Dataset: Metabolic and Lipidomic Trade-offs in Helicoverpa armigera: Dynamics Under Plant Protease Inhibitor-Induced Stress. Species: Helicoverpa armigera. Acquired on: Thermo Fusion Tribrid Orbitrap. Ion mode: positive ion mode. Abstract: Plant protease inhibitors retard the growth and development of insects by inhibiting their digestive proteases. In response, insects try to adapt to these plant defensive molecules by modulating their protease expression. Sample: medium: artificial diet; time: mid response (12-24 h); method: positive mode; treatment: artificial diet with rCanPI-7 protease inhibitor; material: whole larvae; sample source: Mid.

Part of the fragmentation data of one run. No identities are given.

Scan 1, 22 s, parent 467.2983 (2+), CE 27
80.0539|21
80.9473|15
86.2100|15
89.0593|100
93.7157|14
102.0669|19
102.3815|15
107.7921|14
121.4163|13
133.0852|88
144.9862|13
155.0980|18
173.4997|50
177.1110|42
199.1242|17
220.4520|13
222.1407|19
255.9084|15
364.0208|19
599.6516|18

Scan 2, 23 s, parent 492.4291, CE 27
110.0057|10
113.8426|10
166.0934|16
207.1001|93
208.1037|100
209.1073|39
220.9338|40
236.7951|11
247.1216|10
288.9202|63
393.0322|14
406.2443|12
406.2741|17
435.0420|11
475.4061|26

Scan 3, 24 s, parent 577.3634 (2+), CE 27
89.0591|82
102.0670|36
113.2839|24
115.1069|26
120.6522|23
133.0850|100
142.4079|24
148.8266|30
148.8367|49
148.8459|46
148.8576|36
148.8663|32
152.9687|25
159.1192|25
169.4328|25
173.5002|92
177.1108|69
181.8000|24
207.7074|25
288.9202|27
298.6797|28
304.8924|30

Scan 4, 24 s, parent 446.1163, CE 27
89.0592|4
91.0569|25
92.0564|5
92.0603|5
120.8857|5
133.0850|5
149.0440|19
150.0432|6
157.0920|4
167.0542|17
168.0539|6
225.0416|7
247.1908|4
248.9375|4
290.2968|4
324.9857|5
325.9840|8
341.0160|5
342.0150|19
343.9945|9
359.0257|35
360.0265|100

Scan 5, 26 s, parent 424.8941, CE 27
84.1200|5
89.0593|5
90.9762|53
91.0256|4
124.0255|6
143.9182|5
177.8181|5
215.2034|5
220.9331|100
266.0221|5
288.9197|29
385.7401|5
405.4429|5

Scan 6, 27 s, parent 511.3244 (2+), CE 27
77.5814|12
78.3259|13
80.0539|27
89.0591|100
90.1153|16
93.3438|15
102.0670|17
121.5537|13
133.0851|89
136.1484|16
145.0648|14
145.5577|13
152.4672|12
173.5021|82
177.1108|30
179.2650|14
190.2761|15
195.1658|18
253.9214|16
406.2327|16
462.9867|14
922.9308|14

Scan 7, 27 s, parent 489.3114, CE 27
80.0506|14
80.9474|27
84.9249|15
89.0592|100
90.9761|46
102.0666|29
111.0716|13
124.0797|13
133.0850|96
158.9628|51
177.1107|32
207.1003|15
214.1943|16
216.9215|74
226.9498|44

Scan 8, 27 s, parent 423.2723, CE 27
76.8943|25
89.0592|94
90.9760|42
102.0668|45
133.0849|88
148.8149|30
148.8237|34
148.8337|41
148.8440|100
148.8535|60
148.8627|37
218.9178|36
226.9497|36
357.7239|30

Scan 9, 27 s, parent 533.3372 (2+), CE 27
77.5277|17
87.1274|15
89.0593|100
94.0100|17
101.3966|17
109.1427|19
118.4907|17
127.7548|18
133.0852|96
136.0510|20
151.4462|18
169.5842|18
173.4993|96
173.5068|18
177.1103|62
194.3002|17
333.6385|22
396.8176|25
441.5491|21
453.0172|17
623.3464|18

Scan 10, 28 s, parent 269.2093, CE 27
79.0539|48
80.9476|49
81.0696|100
93.0693|65
95.0853|73
101.8959|51
105.0691|45
121.1006|100
141.1268|47
151.9904|44
184.8419|44

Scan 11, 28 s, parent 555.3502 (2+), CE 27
76.4555|19
89.0592|90
102.0669|26
107.8536|22
121.2695|20
133.0852|100
173.4973|60
177.1111|43
393.6712|22
430.2498|20
464.7083|21
534.1729|20
736.8564|21
758.3103|21
829.6455|25
843.0300|21
849.9205|24
876.6140|23
914.7889|23
974.3655|22
1099.8114|26
1107.5697|22

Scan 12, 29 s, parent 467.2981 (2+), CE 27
76.4647|17
80.0540|18
89.0594|86
102.0669|37
115.6228|17
133.0852|100
148.3623|17
155.0978|30
173.4954|19
173.5030|48
175.7900|16
177.1108|48
177.5091|16
184.6086|18
212.3287|18
237.1548|17
324.0111|20
349.7280|16
356.5464|19
422.1844|19
446.5154|16
917.1597|17

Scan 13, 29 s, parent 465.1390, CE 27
91.0569|13
92.9886|5
148.8381|19
148.8485|11
148.8584|10
149.0438|7
167.0550|9
175.9327|8
294.8965|7
328.8317|8
344.0133|15
360.0271|27
361.0232|51
362.0233|100
432.0842|32

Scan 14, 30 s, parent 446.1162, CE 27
89.0593|6
91.0570|28
100.9427|4
106.1091|4
133.0850|8
149.0438|17
150.0426|5
167.0543|19
168.0538|6
225.0416|6
226.0409|4
239.0878|4
260.8220|4
307.7947|4
341.0168|4
342.0161|16
343.9962|8
359.0257|29
360.0262|100
404.0822|4

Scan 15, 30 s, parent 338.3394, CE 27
97.1007|100
101.0592|54
127.9403|53
132.9704|52
202.0186|53
246.1424|57
279.0580|53
338.3401|60

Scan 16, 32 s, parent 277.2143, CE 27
76.0909|60
93.0692|100
123.9483|63
153.0927|54
155.1837|61
164.9285|69
181.8911|52
209.7657|57
238.7374|57
261.8856|55

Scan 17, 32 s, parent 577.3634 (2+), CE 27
77.2317|25
89.0591|86
96.1843|24
133.0850|100
133.2430|24
148.8293|27
148.8388|60
148.8490|43
148.8584|35
151.8820|26
173.4963|53
173.5051|53
177.1107|49
177.5038|25
185.1402|25
189.0861|29
240.7723|23
248.5560|23
448.0639|25
503.9112|27
698.0374|25
1018.5259|27

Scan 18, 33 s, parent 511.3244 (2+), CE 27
86.0596|15
89.0594|46
127.0859|87
133.0852|51
155.0805|80
169.0573|25
173.5029|20
177.1109|16
187.1066|60
226.1172|11
268.1278|34
286.1370|14
325.1487|48
339.1650|10
357.1746|100
365.1028|53
383.1890|67
396.1868|28
440.2104|17
447.2332|25
454.2281|26
493.2388|31

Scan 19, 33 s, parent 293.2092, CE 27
81.0693|5
83.0239|4
84.0439|4
84.0802|17
86.0597|6
89.9142|4
101.0591|12
102.0908|4
104.0697|3
130.0489|13
147.0753|6
149.0221|7
163.8663|4
165.9126|4
177.0622|4
202.1062|6
247.1703|4
275.1222|5
276.2342|4
288.9711|3
293.2093|100

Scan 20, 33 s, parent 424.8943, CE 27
77.9957|43
84.0260|46
102.0910|84
126.0543|100
135.8611|45
173.1878|53
177.0635|49
195.7878|49
204.0852|82
365.1039|79

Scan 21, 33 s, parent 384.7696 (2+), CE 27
81.0696|6
84.0805|7
102.0908|100
116.0703|9
123.1160|16
137.0452|8
173.0914|10
173.4952|6
173.5044|8
187.1072|5
193.1372|4
202.1065|11
234.1765|10
284.1838|12
286.1383|13
287.1414|22
302.1949|4
334.7258|4
384.7698|37
402.2086|4
467.3465|4
585.3707|43

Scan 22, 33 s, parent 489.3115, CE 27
86.0958|20
89.0591|88
112.0500|30
116.0698|27
133.0851|100
143.1169|62
147.0754|32
159.0752|61
161.0907|42
171.1118|87
177.1105|30
211.1435|19
212.1014|62
230.1122|20
242.1479|57
248.1227|23
311.1704|26
329.1820|24
360.8552|21
370.0106|19
406.3718|20
480.5489|19

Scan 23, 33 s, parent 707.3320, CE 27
86.0594|3
127.0859|19
155.0808|13
171.0752|5
173.0911|4
211.1062|2
250.1167|10
268.1271|11
286.1375|15
325.1485|14
365.1023|6
383.1899|100
394.2066|2
404.1901|4
422.2006|23
438.1945|3
440.2099|5
535.2471|5
553.2574|22
592.2678|14
650.3091|12
707.3311|76

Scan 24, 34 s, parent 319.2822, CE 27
83.0850|30
84.0802|10
85.1008|53
97.1006|18
103.0749|100
116.0696|9
118.0853|8
121.0640|12
128.0697|30
155.0807|24
167.1790|8
192.0854|12
272.1553|8

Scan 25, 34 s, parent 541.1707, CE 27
86.0958|4
116.0699|3
127.0857|8
129.1016|3
155.0803|9
169.1326|4
171.0759|5
197.1273|5
217.1172|7
226.1171|5
240.9870|3
286.1385|8
299.1376|5
327.1309|5
383.1897|20
385.1966|5
387.1860|7
479.3425|4
482.0477|4
541.1706|100

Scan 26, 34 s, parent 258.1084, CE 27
86.0961|8
104.1066|100
124.9992|15
184.0723|11
258.1086|3

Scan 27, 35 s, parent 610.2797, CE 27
127.0859|50
155.0806|58
169.1324|17
173.0910|39
226.1532|17
250.1171|17
254.1483|31
268.1273|24
286.1377|100
311.1688|30
325.1474|17
339.2006|35
367.1950|46
369.2112|36
410.2369|46
422.2006|17
424.2154|17
426.2319|40
438.2320|60
456.2062|27
495.2527|40
539.2802|31

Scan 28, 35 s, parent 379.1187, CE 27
78.9969|2
86.0957|2
89.0591|3
91.8909|2
111.0549|2
116.0698|3
120.0799|4
128.8286|2
132.1626|2
143.0806|2
166.0853|3
217.0667|4
244.0897|5
245.0914|4
282.1038|3
289.1868|2
306.1325|4
322.0118|2
361.1378|4
379.1189|100

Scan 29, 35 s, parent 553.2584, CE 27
86.0597|7
127.0859|23
155.0807|22
171.0755|24
173.0911|8
183.1481|15
211.1425|7
229.1530|18
244.1279|7
268.1274|25
268.1631|6
286.1379|31
325.1488|11
353.2160|28
381.2108|16
383.1901|100
383.2249|7
399.2216|9
410.2371|11
438.2320|18
440.2113|8
553.2570|7

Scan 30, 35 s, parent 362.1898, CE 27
84.0804|49
86.0958|10
98.0958|5
112.0863|5
113.1068|14
116.0701|15
118.0857|24
127.1223|23
129.1013|7
145.1326|9
243.1319|7
245.1591|38
251.1008|10
257.1114|7
269.1111|21
275.1226|5
287.1219|99
301.1374|34
305.1323|27
319.1478|100
319.1692|5
362.1901|48

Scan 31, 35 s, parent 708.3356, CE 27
127.0858|19
155.0804|17
197.1271|15
213.1222|36
250.1177|11
286.1384|18
296.1951|11
298.1745|22
325.1493|13
326.1510|10
383.1907|56
384.1933|65
397.2417|55
422.2009|12
423.2039|21
468.3146|9
478.2997|12
496.3091|40
554.2618|16
593.2714|13
651.3148|15
708.3331|100

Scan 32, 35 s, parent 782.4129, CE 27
95.8892|3
116.0698|3
128.1336|3
148.8284|3
148.8403|5
148.8506|5
148.8627|4
170.8114|3
177.1835|3
184.0721|100
260.8379|3
265.3018|3
286.1390|3

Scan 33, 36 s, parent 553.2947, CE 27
127.0859|20
155.0806|20
171.0754|27
173.0909|8
183.1480|15
211.1430|10
229.1532|21
244.1274|7
268.1274|21
268.1633|7
286.1378|28
325.1488|13
353.2159|34
381.2106|17
383.1899|100
383.2253|10
399.2208|11
410.2364|12
438.2315|18
440.2121|10
496.2720|6
553.2972|29

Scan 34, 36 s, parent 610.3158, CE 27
127.0858|33
155.0805|40
171.0753|15
173.0912|23
185.0915|13
197.1271|15
254.1481|27
268.1283|14
286.1376|57
311.1691|21
325.1499|13
339.2003|26
367.1959|28
369.2104|28
410.2369|25
424.2163|17
426.2313|27
438.2314|44
456.2068|15
495.2532|30
539.2784|32
610.3196|100

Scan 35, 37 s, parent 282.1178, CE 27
110.0707|7
123.0784|14
124.0816|4
124.0862|9
150.0765|100

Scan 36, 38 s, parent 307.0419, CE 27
84.0801|61
94.9289|14
102.0028|16
104.1064|94
112.0863|18
118.0856|100
119.0890|24
143.0805|13
148.0961|17
149.0946|15
152.0939|13
153.9983|13
164.0694|15
175.0004|57
189.1332|26
190.1374|18
222.9864|76
232.9007|19
237.1809|14
261.2745|13
307.0413|15

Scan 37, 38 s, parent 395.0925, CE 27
84.0803|12
98.9836|9
120.0802|6
129.0652|6
138.0546|9
156.0417|9
157.0450|7
167.0921|9
191.9812|59
192.0764|9
210.9701|7
222.9870|8
224.9853|6
241.9654|6
241.9965|100
242.0176|7
257.9912|13
263.0948|7
295.1214|21
313.2029|6
345.2709|5
367.3323|5

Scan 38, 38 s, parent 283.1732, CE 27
84.0804|20
86.0959|5
87.0435|3
89.0593|100
107.0848|4
110.0707|14
112.8949|4
114.8922|7
120.9654|4
122.0703|5
123.0785|24
124.0860|12
133.0852|24
136.0747|7
147.1761|3
150.0764|8
151.0797|11
165.0760|4
169.1326|4
183.1116|6
208.9719|3
211.1901|5

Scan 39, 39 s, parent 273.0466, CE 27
156.0412|100
156.1485|2

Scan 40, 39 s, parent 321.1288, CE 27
84.0801|5
85.0280|9
114.8921|3
116.0696|2
118.0856|9
119.9241|20
127.0860|3
145.0485|5
153.8629|2
165.1385|2
168.8467|2
189.0998|2
204.1217|35
204.1523|3
303.1324|2
321.1287|100

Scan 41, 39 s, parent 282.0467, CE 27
84.0803|8
85.0836|2
88.0388|3
89.0593|3
108.1061|2
110.0708|28
111.0739|4
112.8954|4
122.0707|12
123.0738|8
123.0783|60
124.0754|6
124.0816|18
124.0862|33
134.0706|3
136.0608|3
150.0765|100
156.0407|3
166.0794|3
221.1384|4
223.0210|3
231.7652|3

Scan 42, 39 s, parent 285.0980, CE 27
84.0804|30
100.0750|5
102.9775|5
110.0707|34
114.0542|5
120.0800|5
123.0546|5
127.0856|12
152.0555|13
153.0589|6
155.0803|6
166.0600|9
188.0666|6
198.0303|75
212.1172|9
226.0250|100
240.0442|5
257.1370|5
267.1671|5
268.1068|5
270.0504|5
285.0978|42

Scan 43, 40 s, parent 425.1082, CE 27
84.0803|31
86.0958|22
116.0700|32
118.0855|18
126.0540|16
130.0491|27
138.0538|25
152.8297|15
156.0409|37
169.1325|16
183.1483|26
197.1276|28
200.9104|28
211.1433|97
213.1215|21
215.1377|16
222.9861|18
232.1312|17
250.1426|29
310.2114|15
408.3997|22
425.1075|100

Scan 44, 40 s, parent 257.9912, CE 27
86.0960|7
104.1065|100
124.9992|14
184.0722|11

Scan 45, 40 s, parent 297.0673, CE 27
81.0694|7
84.0804|48
86.0958|11
87.0993|23
94.9289|8
104.1064|73
105.1098|100
109.1006|6
112.8951|7
120.0799|8
122.0707|23
132.0799|13
136.0748|6
141.1377|9
154.0423|9
157.0957|6
178.0849|6
222.9871|18
225.2060|23
236.9908|13
237.9945|15
297.0668|6

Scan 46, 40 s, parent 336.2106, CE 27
84.0802|2
85.1006|2
86.0596|12
86.0959|2
103.0749|5
118.0856|73
120.0801|13
166.0852|3
189.0858|47
219.1325|100
233.1270|3
261.9265|3

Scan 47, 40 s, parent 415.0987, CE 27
84.0802|41
86.0960|90
116.0701|100
118.0857|22
129.0651|56
130.0490|53
139.1223|22
147.0755|45
156.0411|22
157.0965|16
183.1117|49
188.0697|18
199.1795|17
201.1222|40
215.1371|35
257.9921|18
279.3317|18
282.1792|53
313.7315|17
313.7526|20
392.3338|16
415.0993|58

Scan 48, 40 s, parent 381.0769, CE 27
84.0803|43
86.0959|23
112.8949|17
136.0608|24
176.0079|20
193.9792|26
194.1337|13
207.0122|12
212.9548|14
222.9870|100
243.9941|15
281.1048|32
330.1264|13

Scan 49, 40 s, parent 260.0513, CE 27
84.0439|9
84.0804|100
86.0595|9
86.0960|64
104.1064|89
105.1097|13
106.1106|13
118.0857|19
121.0642|23
124.9991|10
128.0698|9
129.1015|33
130.0493|27
130.0855|22
132.1011|11
143.1170|17
147.0755|23
147.1119|35
172.0958|24
186.0761|12
200.9100|12
242.1488|10

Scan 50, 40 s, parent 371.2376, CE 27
84.0804|7
89.0591|4
116.0699|3
118.0856|65
130.0491|4
195.1115|7
215.1374|3
222.9870|3
254.1594|100
354.2112|3
371.2397|6

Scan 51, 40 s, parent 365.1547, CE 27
82.0459|2
84.0804|11
94.9289|6
118.0852|3
120.0802|2
130.0848|2
133.9967|2
222.9862|12
246.7511|2
265.1091|4
281.0069|3
294.1411|3
359.7365|2
365.1547|100

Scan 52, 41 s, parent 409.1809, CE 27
84.0801|6
113.1067|2
120.0800|2
133.0212|2
139.1222|3
155.1533|2
203.1717|2
222.9872|8
224.9843|7
239.2217|2
241.9963|15
263.7888|2
391.2943|2
406.4117|2
409.1806|100

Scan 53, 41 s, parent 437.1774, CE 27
84.0802|10
86.0959|11
118.0856|15
136.0750|6
148.8442|12
148.8537|8
148.8633|6
157.1325|6
166.0851|8
173.0699|52
175.0854|12
182.0801|6
187.0849|10
213.1220|14
216.1116|18
217.0595|46
219.0749|52
222.9874|6
231.0748|16
253.1161|7
260.1014|52
437.1772|100

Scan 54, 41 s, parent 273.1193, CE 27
85.0756|2
118.0856|4
156.0412|100
156.1486|7

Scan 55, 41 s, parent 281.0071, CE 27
81.0444|5
84.0804|9
110.0707|22
112.8950|2
120.0801|4
122.0706|42
123.0784|100
165.0761|14
172.0412|2

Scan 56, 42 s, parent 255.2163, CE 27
82.0646|7
84.0804|75
86.0596|56
86.0960|19
98.0960|34
100.0751|7
100.1116|40
110.0707|33
110.0959|26
112.1114|9
138.0541|12
139.1221|8
141.1378|14
143.1535|35
155.1169|100
167.1168|42
169.1323|16
196.1149|15
198.1587|28
212.1747|10
227.2215|5
255.2165|8

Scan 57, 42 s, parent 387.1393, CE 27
84.0804|17
86.0959|11
118.0857|18
123.0433|17
135.0433|6
137.0588|6
150.0541|100
151.0618|12
152.0697|63
175.1178|11
192.0642|77
193.0722|57
194.0799|43
196.0958|11
206.0802|6
269.0788|58
270.1907|14
286.1061|13
311.0893|5
328.1161|49
345.1426|7
387.1387|22

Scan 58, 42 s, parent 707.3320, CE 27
86.9640|9
113.9624|9
127.0860|10
155.0804|12
171.0749|11
222.9866|29
241.9961|20
250.1169|13
268.1273|14
286.1381|16
383.1903|100
394.2060|13
422.2007|19
482.8951|10
553.2562|13
586.5938|10
707.3294|56

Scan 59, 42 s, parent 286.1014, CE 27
84.0803|44
86.0595|10
86.0960|18
116.0700|56
127.0858|100
141.1014|7
143.0804|6
143.1169|7
154.0602|10
155.0804|30
169.0961|9
173.0910|49
187.1069|7
199.0337|8
211.1069|8
215.1008|16
227.0283|12
227.1009|7
227.1374|6
229.1534|11
251.1988|8
286.1020|7

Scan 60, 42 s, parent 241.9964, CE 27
84.0804|28
86.0958|16
95.0598|5
95.0850|5
98.0959|5
100.0752|7
110.0705|4
113.1067|6
128.0699|23
150.9421|5
154.0853|5
156.0757|4
156.1375|6
171.1117|100
177.9656|11
196.1067|6
196.1427|5
197.1275|5
197.1638|6
200.1024|8
225.1582|23
241.9961|34
